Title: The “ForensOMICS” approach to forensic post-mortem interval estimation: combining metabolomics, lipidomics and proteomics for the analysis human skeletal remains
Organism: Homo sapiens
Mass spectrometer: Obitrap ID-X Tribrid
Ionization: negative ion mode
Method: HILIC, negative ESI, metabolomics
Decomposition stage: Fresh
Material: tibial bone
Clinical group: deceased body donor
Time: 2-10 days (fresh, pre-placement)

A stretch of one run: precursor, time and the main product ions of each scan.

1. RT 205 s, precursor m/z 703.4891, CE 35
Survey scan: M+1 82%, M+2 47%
149.034 201
188.096 171
255.233 999
312.241 202
327.217 261
424.685 207
703.495 411

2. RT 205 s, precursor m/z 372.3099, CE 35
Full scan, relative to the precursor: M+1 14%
147.287 343
147.296 365
147.305 662
147.317 737
147.325 377
147.336 265
173.401 729
173.410 999
283.231 274
287.262 217

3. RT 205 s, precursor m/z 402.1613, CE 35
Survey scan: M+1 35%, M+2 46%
99.925 172
105.044 126
118.899 202
129.975 159
173.819 107
220.105 110
256.906 121
366.186 158
395.355 114
402.161 999

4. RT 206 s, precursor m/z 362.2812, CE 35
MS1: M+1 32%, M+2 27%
61.988 999
82.932 261
100.092 210
111.901 229
114.897 230
282.186 244
289.783 270

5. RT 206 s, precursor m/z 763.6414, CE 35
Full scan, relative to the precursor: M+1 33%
137.060 205
155.070 97
341.304 406
419.351 735
461.361 94
463.284 105
473.813 89
627.518 999
703.542 129
717.567 449

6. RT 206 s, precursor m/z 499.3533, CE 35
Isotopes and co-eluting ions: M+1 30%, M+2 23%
87.017 884
123.946 965
181.114 823
226.013 871
435.377 999
464.543 846

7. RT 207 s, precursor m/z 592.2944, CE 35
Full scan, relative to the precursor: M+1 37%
110.975 187
177.871 164
210.982 160
251.998 266
261.177 141
458.070 152
488.250 231
548.305 272
592.296 999

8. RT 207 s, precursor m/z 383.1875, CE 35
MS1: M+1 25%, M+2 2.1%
84.938 47
99.925 106
100.933 70
115.920 42
116.928 373
253.252 12
339.198 43
353.175 10
371.187 28
383.187 999

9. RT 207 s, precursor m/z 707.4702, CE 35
99.009 672
120.011 423
137.854 413
208.063 417
281.248 999
311.231 417
435.480 508

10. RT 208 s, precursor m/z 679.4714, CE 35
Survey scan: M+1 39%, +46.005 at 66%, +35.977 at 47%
101.056 775
150.154 776
270.696 828
596.499 999

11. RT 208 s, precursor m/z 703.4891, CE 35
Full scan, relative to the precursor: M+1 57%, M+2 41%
179.999 599
255.234 999
283.263 940
298.752 550
422.776 731

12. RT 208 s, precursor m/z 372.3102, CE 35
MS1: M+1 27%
65.040 106
67.912 143
68.021 123
78.218 128
102.473 134
114.603 119
154.454 154
173.404 999

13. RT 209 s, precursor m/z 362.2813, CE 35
61.988 616
64.567 220
66.562 237
79.773 218
124.214 253
135.476 232
153.749 229
173.401 999
173.411 959
217.333 238

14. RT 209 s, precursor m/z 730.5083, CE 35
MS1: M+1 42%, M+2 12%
100.934 311
149.009 150
158.976 359
165.041 643
223.029 131
282.251 128
462.288 719
552.338 734
594.386 522
684.436 999

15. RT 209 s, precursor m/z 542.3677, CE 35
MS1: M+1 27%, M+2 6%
71.905 800
123.114 738
156.022 999
179.057 773
183.174 791
247.879 904
353.361 798
382.340 982
432.374 859
531.061 790

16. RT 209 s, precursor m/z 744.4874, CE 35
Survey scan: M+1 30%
87.909 368
110.842 619
112.138 511
132.018 648
132.036 617
169.136 869
209.189 806
443.502 999

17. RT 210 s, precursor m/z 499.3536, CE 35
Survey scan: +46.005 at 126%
71.908 898
79.890 999
238.879 905
297.809 897

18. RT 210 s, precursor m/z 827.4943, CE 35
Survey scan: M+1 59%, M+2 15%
100.933 911
115.920 522
118.029 47
133.873 56
136.136 51
158.974 999
198.184 62
267.975 79

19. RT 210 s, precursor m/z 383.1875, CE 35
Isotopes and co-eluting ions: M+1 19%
99.925 115
116.928 404
116.932 77
175.226 97
222.749 60
262.284 66
371.186 72
383.188 999

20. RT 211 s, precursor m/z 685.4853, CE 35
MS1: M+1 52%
112.985 885
144.896 404
154.900 373
255.231 577
327.663 396
409.669 446
507.319 999
524.087 377
639.414 411
674.982 518

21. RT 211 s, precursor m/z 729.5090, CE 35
91.022 215
104.904 95
149.009 159
165.041 999
223.029 293
239.059 153
281.249 384
283.265 305
529.008 110
567.566 93

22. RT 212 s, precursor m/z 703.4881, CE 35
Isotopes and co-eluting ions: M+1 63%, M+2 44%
129.111 909
140.848 823
154.175 843
176.886 796
182.173 922
299.851 807
334.672 999
375.737 982
418.257 952

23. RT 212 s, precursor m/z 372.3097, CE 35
90.054 862
136.884 802
143.850 955
264.808 999

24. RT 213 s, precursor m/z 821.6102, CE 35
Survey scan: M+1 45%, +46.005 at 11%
125.097 114
167.107 49
208.206 53
255.231 126
281.247 152
478.451 61
493.704 56
531.981 51
694.705 54
821.609 999

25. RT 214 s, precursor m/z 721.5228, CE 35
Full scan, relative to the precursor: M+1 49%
113.024 495
178.935 168
315.205 179
391.333 201
443.302 179
721.529 999

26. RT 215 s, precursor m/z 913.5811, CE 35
111.127 82
113.884 63
158.080 84
173.186 94
243.197 96
257.153 208
338.864 105
724.762 127
754.171 104
913.579 999

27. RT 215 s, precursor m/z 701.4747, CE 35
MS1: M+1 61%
88.097 683
100.933 987
134.019 661
141.919 707
338.844 682
421.910 727
516.018 999

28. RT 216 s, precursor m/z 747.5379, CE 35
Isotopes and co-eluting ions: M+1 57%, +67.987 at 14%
113.023 215
125.096 317
150.917 143
160.809 136
187.096 152
213.046 152
287.819 162
350.283 217
382.061 196
747.539 999

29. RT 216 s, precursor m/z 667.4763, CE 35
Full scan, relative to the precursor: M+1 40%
101.054 789
138.923 999
196.065 765
208.243 976
224.115 927
443.710 885
634.191 904
634.255 852

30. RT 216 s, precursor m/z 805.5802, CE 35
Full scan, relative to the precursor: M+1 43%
100.933 728
158.974 550
218.834 366
225.113 515
255.231 628
445.959 366
468.928 386
629.521 383
631.842 407
761.419 999

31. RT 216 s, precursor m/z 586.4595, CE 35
88.008 536
452.337 498
480.295 999
512.780 547
542.988 491

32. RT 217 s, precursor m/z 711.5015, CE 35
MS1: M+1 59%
106.073 210
112.985 202
154.049 194
155.107 221
158.976 258
228.094 194
281.249 999
366.350 198
647.339 276
682.361 200

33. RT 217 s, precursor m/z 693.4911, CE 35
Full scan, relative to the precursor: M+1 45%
80.983 397
81.952 379
215.974 479
238.792 398
596.222 468
629.523 463
647.331 999
647.532 785

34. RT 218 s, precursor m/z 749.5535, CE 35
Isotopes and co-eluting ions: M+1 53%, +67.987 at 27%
125.096 298
187.096 231
227.200 171
261.133 97
281.247 141
281.816 91
378.957 99
525.377 93
702.646 106
749.553 999

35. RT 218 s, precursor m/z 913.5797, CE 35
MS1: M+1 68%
188.796 47
257.153 315
277.178 55
316.873 49
573.333 47
598.240 42
605.381 140
659.373 46
851.877 48
913.579 999

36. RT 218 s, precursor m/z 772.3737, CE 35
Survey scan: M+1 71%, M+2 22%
100.933 759
115.920 494
158.974 999
235.938 212
462.285 756
594.381 858
656.477 294
726.478 557
767.598 312

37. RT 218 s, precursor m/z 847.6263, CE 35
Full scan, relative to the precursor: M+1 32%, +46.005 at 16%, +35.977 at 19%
104.059 62
187.153 91
243.783 101
281.247 227
546.240 121
611.643 112
847.622 999

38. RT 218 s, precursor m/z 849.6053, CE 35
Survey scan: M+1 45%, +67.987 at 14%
89.938 105
91.082 113
93.027 111
93.876 110
120.921 183
161.048 170
255.231 421
831.593 314
849.615 999

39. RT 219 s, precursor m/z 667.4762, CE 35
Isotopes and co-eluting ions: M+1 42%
103.883 735
143.848 820
385.730 829
432.738 999
530.329 969
550.409 932
557.704 893
642.262 803

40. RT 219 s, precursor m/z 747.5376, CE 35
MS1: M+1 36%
113.024 246
125.097 168
187.096 173
227.200 184
281.247 235
540.711 155
545.168 149
589.458 173
591.332 140
747.538 999

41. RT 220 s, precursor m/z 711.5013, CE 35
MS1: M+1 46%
81.974 358
103.958 344
129.825 336
165.953 324
199.984 372
224.034 380
281.249 999
326.873 394
452.963 345
488.185 523

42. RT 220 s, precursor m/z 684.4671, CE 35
82.980 344
112.985 999
155.028 319
193.006 353
246.281 316
298.047 316
505.315 391
506.320 907
629.284 370
638.413 558

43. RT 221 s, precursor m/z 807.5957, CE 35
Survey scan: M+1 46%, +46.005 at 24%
100.933 173
158.974 228
244.271 91
255.232 87
332.700 87
372.981 94
410.240 102
761.420 158
799.408 106
807.595 999

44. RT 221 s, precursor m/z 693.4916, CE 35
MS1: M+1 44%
161.127 654
225.171 576
321.020 602
338.842 703
647.534 999
651.172 703

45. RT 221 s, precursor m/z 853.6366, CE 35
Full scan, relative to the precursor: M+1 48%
125.096 153
255.231 251
278.785 75
286.951 69
298.207 73
313.957 72
371.278 80
463.063 74
720.517 80
853.636 999

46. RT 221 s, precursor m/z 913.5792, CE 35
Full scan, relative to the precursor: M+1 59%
156.877 62
229.053 72
238.880 75
257.153 120
260.820 70
362.992 70
523.551 82
605.383 82
899.195 77
913.579 999

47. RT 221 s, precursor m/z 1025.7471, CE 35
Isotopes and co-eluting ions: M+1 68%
110.052 351
132.911 469
168.842 535
218.995 516
265.767 527
329.233 999
369.301 566
481.532 770

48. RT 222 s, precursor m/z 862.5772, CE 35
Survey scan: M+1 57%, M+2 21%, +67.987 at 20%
161.168 86
225.946 103
239.930 112
283.263 261
311.220 214
318.127 108
802.557 999
830.921 113

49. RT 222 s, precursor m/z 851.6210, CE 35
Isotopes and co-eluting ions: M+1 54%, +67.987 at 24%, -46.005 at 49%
95.044 89
98.015 90
200.204 154
251.014 148
255.232 341
279.170 177
281.248 170
283.063 153
727.313 182
851.622 999

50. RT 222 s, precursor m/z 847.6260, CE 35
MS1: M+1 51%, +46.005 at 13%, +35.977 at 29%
100.933 63
126.876 64
136.962 76
190.021 74
190.997 72
281.246 112
297.241 151
417.673 104
636.273 93
847.624 999

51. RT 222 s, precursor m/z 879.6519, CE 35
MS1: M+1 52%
100.933 53
113.132 49
123.878 61
125.096 136
149.968 73
155.106 63
208.808 75
281.247 178
371.278 103
879.652 999

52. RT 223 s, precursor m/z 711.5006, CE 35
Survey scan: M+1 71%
161.967 214
203.877 240
276.918 228
281.249 999
324.786 237
585.156 251
641.074 223
676.432 235
697.974 248

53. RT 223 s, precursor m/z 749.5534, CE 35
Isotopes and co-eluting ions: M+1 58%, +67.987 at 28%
125.096 368
187.096 114
226.259 94
252.905 95
297.241 127
310.958 96
371.378 94
457.556 102
640.613 99
749.553 999

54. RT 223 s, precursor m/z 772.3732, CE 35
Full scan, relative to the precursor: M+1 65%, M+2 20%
100.933 897
115.920 628
158.974 772
283.850 223
362.426 256
462.286 458
498.587 215
594.379 999
663.047 255
726.476 550

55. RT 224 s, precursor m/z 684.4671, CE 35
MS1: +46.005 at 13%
112.985 861
137.934 247
189.148 251
239.779 250
279.881 248
305.346 261
433.354 252
501.566 271
506.320 999
578.579 249

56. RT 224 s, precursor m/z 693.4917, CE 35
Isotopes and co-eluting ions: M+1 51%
83.034 356
207.937 408
223.902 443
323.658 459
383.459 387
397.067 507
629.521 999
647.336 384
647.531 724

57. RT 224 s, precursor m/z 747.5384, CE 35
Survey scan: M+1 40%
93.070 143
93.077 162
114.137 224
121.013 177
123.949 183
125.097 234
159.029 221
462.287 265
644.005 341
747.538 999

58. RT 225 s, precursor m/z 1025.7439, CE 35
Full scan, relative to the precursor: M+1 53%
191.168 740
235.273 767
279.186 798
281.139 853
281.246 999
329.231 992
495.837 857
771.185 996
824.368 920
964.854 881

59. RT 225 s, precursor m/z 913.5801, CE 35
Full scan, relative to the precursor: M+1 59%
102.064 130
114.045 143
149.892 159
171.183 171
217.233 180
257.153 292
309.885 243
913.577 999

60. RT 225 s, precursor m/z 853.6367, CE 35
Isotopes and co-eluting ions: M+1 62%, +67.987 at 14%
255.231 225
335.977 147
339.667 147
364.796 147
392.310 159
470.437 158
491.882 147
573.709 148
662.898 170
853.635 999

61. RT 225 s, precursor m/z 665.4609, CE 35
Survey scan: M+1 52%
164.890 877
197.909 875
242.763 921
255.283 957
413.406 999
422.482 862

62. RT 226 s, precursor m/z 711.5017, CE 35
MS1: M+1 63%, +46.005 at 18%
82.545 109
89.620 112
91.357 107
129.625 132
139.402 106
173.401 740
173.410 999
238.598 112
281.249 478
392.547 112

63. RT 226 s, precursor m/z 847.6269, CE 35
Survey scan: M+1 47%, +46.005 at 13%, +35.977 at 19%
167.107 83
185.117 66
211.096 79
281.247 217
295.228 87
297.241 101
380.998 67
433.520 66
451.353 65
847.626 999

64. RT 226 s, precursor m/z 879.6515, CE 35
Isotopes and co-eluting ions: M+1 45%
100.933 54
125.096 86
131.038 73
177.995 74
281.247 169
355.157 86
478.341 91
535.366 92
581.472 101
879.651 999

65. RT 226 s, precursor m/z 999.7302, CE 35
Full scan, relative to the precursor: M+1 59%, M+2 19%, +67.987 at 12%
167.150 182
224.225 199
255.231 999
311.221 325
329.232 903
399.250 249
449.363 240
457.354 243
464.500 269
718.381 254

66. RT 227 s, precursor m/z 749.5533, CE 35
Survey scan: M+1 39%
97.065 157
125.096 214
227.200 224
281.246 162
292.268 151
375.802 157
445.752 159
471.329 151
501.499 163
749.553 999

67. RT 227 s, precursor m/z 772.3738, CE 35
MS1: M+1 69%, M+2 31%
100.933 999
115.920 543
158.975 979
319.396 271
346.867 310
375.237 252
462.285 925
594.381 802
686.551 311
726.480 795

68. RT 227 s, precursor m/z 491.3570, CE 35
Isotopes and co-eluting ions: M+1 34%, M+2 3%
99.856 294
100.933 500
158.975 357
185.861 353
289.894 307
351.198 999
447.313 281

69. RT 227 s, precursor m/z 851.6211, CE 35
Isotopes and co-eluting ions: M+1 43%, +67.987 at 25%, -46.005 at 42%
255.232 337
285.133 213
516.278 205
559.945 229
587.768 211
618.963 202
620.798 244
711.584 201
833.605 253
851.625 999

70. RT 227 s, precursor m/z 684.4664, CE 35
112.985 731
214.989 249
222.080 281
282.325 259
393.484 252
419.116 250
506.321 999
638.417 592

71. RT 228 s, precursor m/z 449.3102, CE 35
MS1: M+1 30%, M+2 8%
83.050 169
121.065 179
127.039 374
139.075 506
231.934 153
277.144 168
341.304 235
407.351 999

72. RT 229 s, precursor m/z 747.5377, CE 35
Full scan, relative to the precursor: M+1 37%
113.024 379
117.115 162
125.097 262
137.081 179
244.216 245
405.438 221
592.715 247
667.762 250
712.912 296
747.538 999

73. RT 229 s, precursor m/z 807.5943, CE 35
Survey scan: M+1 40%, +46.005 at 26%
100.933 204
115.920 96
155.106 99
158.974 389
255.231 190
350.997 94
489.037 92
656.501 97
761.420 299
807.594 999

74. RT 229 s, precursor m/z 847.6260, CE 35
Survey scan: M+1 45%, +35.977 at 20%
91.961 28
167.107 73
215.748 44
232.152 45
281.247 146
297.241 110
487.034 50
500.505 48
583.381 107
847.626 999

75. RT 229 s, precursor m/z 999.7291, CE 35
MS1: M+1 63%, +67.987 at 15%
151.060 141
208.192 126
255.231 999
305.904 160
315.374 145
329.231 752
373.284 165
433.655 136
534.812 165
641.459 155

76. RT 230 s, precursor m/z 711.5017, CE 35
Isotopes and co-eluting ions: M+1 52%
88.088 264
88.095 262
112.985 293
198.864 280
232.250 286
281.250 999
355.292 334
463.164 364
650.158 315

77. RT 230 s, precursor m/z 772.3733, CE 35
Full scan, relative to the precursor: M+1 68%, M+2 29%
100.933 801
115.920 844
158.974 999
462.283 657
483.746 291
555.174 293
594.380 866
615.160 307
726.476 869
732.330 301

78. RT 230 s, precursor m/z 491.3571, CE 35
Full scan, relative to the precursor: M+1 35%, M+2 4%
73.906 491
100.933 700
105.131 608
158.974 585
308.235 581
351.198 999

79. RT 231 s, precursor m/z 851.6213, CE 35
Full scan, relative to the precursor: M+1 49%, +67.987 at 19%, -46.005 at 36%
162.084 451
193.088 448
196.034 500
225.112 595
225.843 485
255.231 860
368.176 570
472.927 584
500.092 524
851.626 999

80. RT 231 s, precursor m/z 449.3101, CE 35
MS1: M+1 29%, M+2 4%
83.050 496
85.015 236
90.858 254
97.117 247
105.112 282
107.100 313
127.039 498
139.076 802
402.388 284
407.352 999

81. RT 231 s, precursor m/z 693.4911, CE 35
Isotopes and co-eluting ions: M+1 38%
115.941 483
224.797 460
527.583 480
629.320 615
647.334 809
647.530 999

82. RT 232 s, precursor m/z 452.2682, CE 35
76.906 785
173.194 931
207.205 900
335.874 817
373.173 982
375.846 999

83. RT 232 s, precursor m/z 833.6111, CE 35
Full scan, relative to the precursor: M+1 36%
97.855 44
126.089 54
219.914 76
252.975 83
281.246 97
393.771 110
427.092 86
673.372 101
833.611 999

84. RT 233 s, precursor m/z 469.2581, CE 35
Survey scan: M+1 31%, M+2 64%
112.985 608
220.921 447
259.960 424
315.058 432
330.348 431
333.072 999
423.123 656
445.916 456
450.661 498

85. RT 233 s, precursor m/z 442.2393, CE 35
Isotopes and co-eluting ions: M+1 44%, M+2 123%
71.284 111
105.256 140
150.067 117
162.571 112
173.405 999
229.439 123
244.508 134
269.560 112
273.582 113
414.715 117

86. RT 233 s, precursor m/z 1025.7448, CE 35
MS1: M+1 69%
111.064 107
149.183 124
154.193 148
281.247 999
311.222 240
329.231 921
333.693 152
482.173 169
623.442 169
641.455 229

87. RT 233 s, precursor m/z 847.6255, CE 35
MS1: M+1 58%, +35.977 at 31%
121.064 74
179.855 85
185.116 99
193.949 98
281.247 151
297.242 166
323.817 122
356.210 110
847.624 999

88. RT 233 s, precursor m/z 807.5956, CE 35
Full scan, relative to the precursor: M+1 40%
100.933 195
115.920 165
158.974 230
255.231 105
596.744 103
629.517 150
761.420 158
761.617 126
796.551 109
807.594 999

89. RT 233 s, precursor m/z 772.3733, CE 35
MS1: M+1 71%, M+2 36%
100.933 697
115.920 406
158.974 999
323.086 150
409.194 154
462.284 515
501.651 158
579.289 177
594.381 575
726.478 429

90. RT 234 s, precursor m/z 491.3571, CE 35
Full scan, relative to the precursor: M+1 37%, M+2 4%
89.024 636
100.933 523
122.836 352
187.108 320
213.256 331
215.216 331
247.139 305
282.032 318
288.933 349
351.198 999

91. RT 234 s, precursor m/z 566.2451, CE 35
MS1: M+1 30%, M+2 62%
100.933 728
115.920 497
158.975 999
245.109 62
275.952 54
282.865 54
285.063 55
292.995 61
391.732 58
459.668 61

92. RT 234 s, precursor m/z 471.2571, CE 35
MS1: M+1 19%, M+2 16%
139.006 999
176.845 620
185.900 476
192.020 566
201.846 516

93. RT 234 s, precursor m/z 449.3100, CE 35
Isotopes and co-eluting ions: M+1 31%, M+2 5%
129.938 878
206.193 955
234.969 801
297.890 999
351.358 860
440.937 893

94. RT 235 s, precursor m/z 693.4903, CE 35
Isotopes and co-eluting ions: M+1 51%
143.139 459
155.127 444
207.780 526
274.935 489
474.704 549
629.323 613
629.520 937
647.339 646
647.526 999
693.492 760

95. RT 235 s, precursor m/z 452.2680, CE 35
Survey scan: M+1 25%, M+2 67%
83.987 815
84.883 776
88.048 773
187.906 903
190.796 779
229.175 999
352.417 870

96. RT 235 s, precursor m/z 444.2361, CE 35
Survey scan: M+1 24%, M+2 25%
92.863 218
115.524 212
147.291 230
147.310 999
147.320 426
147.330 259
156.680 235
173.401 634
173.410 857
203.767 216

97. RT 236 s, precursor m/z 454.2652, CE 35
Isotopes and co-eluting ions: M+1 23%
69.042 754
80.007 653
102.946 679
112.985 812
127.095 878
197.137 730
240.048 999
310.785 719

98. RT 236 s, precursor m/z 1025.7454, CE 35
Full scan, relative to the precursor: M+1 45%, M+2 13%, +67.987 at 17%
169.943 344
258.953 349
281.247 999
291.830 350
329.231 958
343.907 398
370.021 388
646.838 394
775.292 468
933.787 454

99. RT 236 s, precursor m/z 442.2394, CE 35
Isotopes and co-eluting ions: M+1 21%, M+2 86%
66.027 743
72.103 651
82.029 630
105.077 999
149.114 668
168.039 716
186.178 813
239.222 803

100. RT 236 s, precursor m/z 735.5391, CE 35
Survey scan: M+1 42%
201.975 240
255.231 305
287.000 284
339.110 270
373.338 266
422.743 250
425.489 273
511.660 270
643.517 310
735.538 999
